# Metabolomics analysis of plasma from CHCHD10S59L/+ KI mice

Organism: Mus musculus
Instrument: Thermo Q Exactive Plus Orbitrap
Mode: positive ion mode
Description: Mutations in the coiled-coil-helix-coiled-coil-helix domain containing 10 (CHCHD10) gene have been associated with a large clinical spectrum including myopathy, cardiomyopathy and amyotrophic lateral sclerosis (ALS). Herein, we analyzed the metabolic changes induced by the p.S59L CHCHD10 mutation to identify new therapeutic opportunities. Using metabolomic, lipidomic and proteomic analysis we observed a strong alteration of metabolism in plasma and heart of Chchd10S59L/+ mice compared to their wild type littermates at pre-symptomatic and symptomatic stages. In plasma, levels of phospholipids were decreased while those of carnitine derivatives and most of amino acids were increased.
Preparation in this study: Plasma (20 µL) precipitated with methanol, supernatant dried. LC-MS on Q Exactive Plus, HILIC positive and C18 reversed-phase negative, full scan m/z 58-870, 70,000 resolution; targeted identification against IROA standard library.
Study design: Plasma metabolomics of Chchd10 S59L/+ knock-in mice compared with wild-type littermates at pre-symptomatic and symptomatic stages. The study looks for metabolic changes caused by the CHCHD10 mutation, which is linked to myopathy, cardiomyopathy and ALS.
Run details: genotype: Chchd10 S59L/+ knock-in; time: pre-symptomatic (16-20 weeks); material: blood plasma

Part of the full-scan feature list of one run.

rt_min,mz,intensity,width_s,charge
15.65,112.979,1.2e6,7,-
15.66,151.116,3.6e5,4,-
15.66,60.045,6.2e5,5,-
15.68,256.095,1.7e6,10,1
15.69,404.176,4.3e5,5,-
15.69,83.061,8.5e5,1,-
15.69,129.980,3.5e5,11,-
15.71,70.066,3.4e5,2,-
15.72,88.076,1.2e6,1,-
15.72,292.967,3.4e5,5,-
15.72,83.061,9.2e5,2,-
15.73,112.979,8.1e5,2,-
15.73,60.045,4.7e5,2,-
15.74,70.066,3.9e5,37,-
15.75,72.082,1.2e6,4,-
15.75,88.040,4.8e5,2,-
15.76,148.117,5.0e5,3,-
15.76,151.116,4.0e5,4,-
15.77,132.066,2.0e6,2,-
15.77,61.041,6.9e5,5,-
15.77,148.116,5.9e5,20,-
15.78,83.061,1.2e6,3,1
15.78,72.082,1.2e6,17,-
15.78,171.096,1.5e6,10,-
15.79,132.102,1.3e6,56,-
15.79,151.116,4.0e5,1,-
15.80,132.066,2.0e6,2,-
15.80,83.061,1.1e6,2,-
15.80,88.076,1.3e6,5,-
15.80,60.045,5.5e5,17,-
15.81,126.103,5.7e5,9,-
15.81,74.061,6.1e5,7,-
15.81,88.040,4.2e5,3,-
15.83,61.041,5.9e5,6,-
15.84,88.040,4.0e5,3,-
15.84,83.061,1.2e6,5,-
15.84,74.097,6.3e5,11,-
15.85,276.156,5.9e5,5,-
15.87,74.061,5.9e5,19,-
15.89,143.997,9.0e5,3,-
15.91,74.097,6.4e5,2,-
15.92,258.111,6.7e5,5,1
15.92,112.076,5.8e5,10,-
15.92,74.097,6.2e5,5,-
15.94,112.076,5.2e5,1,-
15.94,132.066,9.4e5,2,-
15.95,102.056,9.0e5,14,-
15.95,132.066,8.5e5,2,-
15.97,120.102,3.9e5,37,-
15.98,61.041,5.3e5,6,-
15.98,86.061,6.5e5,5,-
15.98,114.092,5.5e5,4,-
16.01,291.013,7.6e5,5,-
16.01,129.066,5.8e5,9,-
16.02,302.726,3.7e5,5,2
16.03,132.066,7.5e5,3,-
16.04,227.114,8.4e5,6,-
16.04,61.041,5.2e5,1,-
16.06,88.040,3.5e5,20,-
16.06,86.061,5.6e5,4,-
16.06,74.097,6.4e5,7,-
16.07,88.076,1.5e6,126,-
16.10,61.041,5.3e5,5,-
16.12,112.076,5.8e5,14,-
16.12,86.061,5.9e5,13,-
16.13,132.066,7.3e5,4,-
16.14,72.082,4.7e5,10,-
16.15,132.066,6.7e5,1,-
16.17,132.066,7.4e5,3,-
16.18,106.087,1.5e6,44,-
16.19,112.076,5.3e5,2,-
16.20,74.061,4.9e5,2,-
16.20,379.204,5.9e5,14,-
16.21,188.176,7.6e5,8,-
16.23,112.076,5.6e5,12,-
16.23,114.092,5.2e5,16,-
16.24,102.056,5.9e5,4,-
16.25,156.077,3.5e5,9,-
16.27,102.056,5.5e5,2,-
16.29,504.835,4.5e5,29,-
16.29,383.736,3.4e5,5,2
16.29,102.056,5.5e5,2,-
16.31,74.061,5.9e5,18,-
16.31,376.728,5.3e5,4,2
16.31,527.851,4.7e5,29,-
16.31,72.082,4.1e5,7,-
16.32,132.066,6.1e5,8,-
16.32,102.056,5.7e5,4,-
16.34,74.097,6.8e5,20,-
16.35,125.000,7.1e5,2,-
16.36,151.116,4.0e5,32,-
16.37,98.985,5.9e5,2,-
16.37,122.097,2.1e6,59,-
16.37,119.090,4.6e5,72,-
16.37,86.097,3.7e5,2,-
16.38,83.061,1.5e6,32,-
16.38,61.041,6.1e5,19,-
16.38,58.066,5.8e5,2,-
16.39,102.092,4.5e5,80,-
16.39,277.084,4.0e5,5,-
